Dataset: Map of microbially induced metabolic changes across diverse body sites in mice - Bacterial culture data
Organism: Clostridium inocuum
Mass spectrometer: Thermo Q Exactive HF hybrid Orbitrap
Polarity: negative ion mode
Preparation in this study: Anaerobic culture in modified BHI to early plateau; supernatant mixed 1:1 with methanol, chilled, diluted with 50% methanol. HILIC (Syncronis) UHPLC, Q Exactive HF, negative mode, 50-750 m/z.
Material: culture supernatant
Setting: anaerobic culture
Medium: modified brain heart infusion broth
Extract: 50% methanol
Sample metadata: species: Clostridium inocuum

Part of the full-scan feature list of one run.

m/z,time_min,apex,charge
281.110,6.61,7.7e4,1
123.911,6.61,4.0e4,-
420.072,6.61,3.7e4,-
112.978,6.61,2.1e4,-
146.908,6.61,1.0e4,-
84.990,6.62,8.5e4,-
113.007,6.62,7.9e4,-
112.993,6.62,2.0e4,-
190.842,6.62,1.1e4,-
159.869,6.63,8.1e4,-
329.110,6.63,3.5e4,-
112.977,6.63,2.6e4,-
330.202,6.63,2.1e4,-
315.098,6.63,1.2e4,-
308.915,6.64,1.1e5,-
390.879,6.64,6.7e4,-
442.892,6.64,6.2e4,-
458.866,6.64,4.8e4,-
256.901,6.64,4.7e4,-
324.888,6.64,4.6e4,-
226.801,6.64,4.1e4,-
316.873,6.64,3.6e4,-
376.902,6.64,3.4e4,-
384.860,6.64,2.6e4,-
338.865,6.64,2.0e4,-
406.852,6.64,1.7e4,-
270.878,6.64,1.5e4,-
302.834,6.65,7.3e4,-
182.896,6.65,6.3e4,-
319.081,6.65,1.3e4,-
125.873,6.66,8.9e4,-
247.111,6.66,8.1e4,-
120.927,6.66,7.4e4,-
94.907,6.66,5.9e4,-
234.847,6.66,5.5e4,-
265.850,6.66,3.0e4,-
183.834,6.66,2.6e4,-
261.812,6.66,2.4e4,-
634.521,6.66,2.4e4,-
286.139,6.66,2.3e4,-
92.921,6.66,2.3e4,-
310.776,6.66,1.6e4,-
297.099,6.66,1.6e4,-
94.918,6.66,1.5e4,-
160.828,6.66,1.5e4,-
490.596,6.66,1.5e4,-
160.854,6.66,1.0e4,-
456.652,6.67,3.7e4,-
414.667,6.67,2.9e4,-
336.713,6.67,1.7e4,-
492.719,6.67,1.5e4,-
458.649,6.68,8.6e4,-
388.710,6.68,7.8e4,-
136.909,6.68,7.8e4,-
298.750,6.68,6.8e4,-
476.619,6.68,6.3e4,-
474.622,6.68,4.6e4,-
594.533,6.68,3.4e4,-
220.797,6.68,2.7e4,-
495.947,6.68,2.7e4,-
390.707,6.68,2.7e4,-
596.531,6.68,2.4e4,-
182.834,6.68,2.2e4,-
218.799,6.68,2.1e4,-
406.681,6.68,2.1e4,-
636.518,6.68,2.1e4,-
119.946,6.68,2.0e4,-
394.007,6.68,1.8e4,-
497.675,6.68,1.8e4,-
538.572,6.68,1.7e4,-
211.873,6.68,1.6e4,-
267.847,6.68,1.6e4,-
550.552,6.68,1.5e4,-
492.593,6.68,1.5e4,-
142.050,6.68,1.4e4,-
374.679,6.68,1.4e4,-
199.751,6.68,1.3e4,-
437.719,6.68,1.3e4,-
487.764,6.68,1.2e4,-
509.923,6.68,1.2e4,-
334.716,6.68,1.2e4,-
708.453,6.68,1.2e4,-
442.675,6.69,8.9e4,-
404.684,6.69,8.3e4,-
462.643,6.69,6.8e4,-
302.744,6.69,6.8e4,-
358.706,6.69,6.6e4,-
500.633,6.69,5.6e4,-
82.972,6.69,4.6e4,-
112.897,6.69,4.5e4,-
435.991,6.69,4.2e4,-
536.575,6.69,3.4e4,-
242.789,6.69,3.2e4,-
164.874,6.69,2.5e4,-
506.624,6.69,2.4e4,-
180.859,6.69,2.1e4,-
472.625,6.69,1.8e4,-
205.886,6.69,1.7e4,-
439.716,6.69,1.6e4,-
203.889,6.69,1.6e4,-
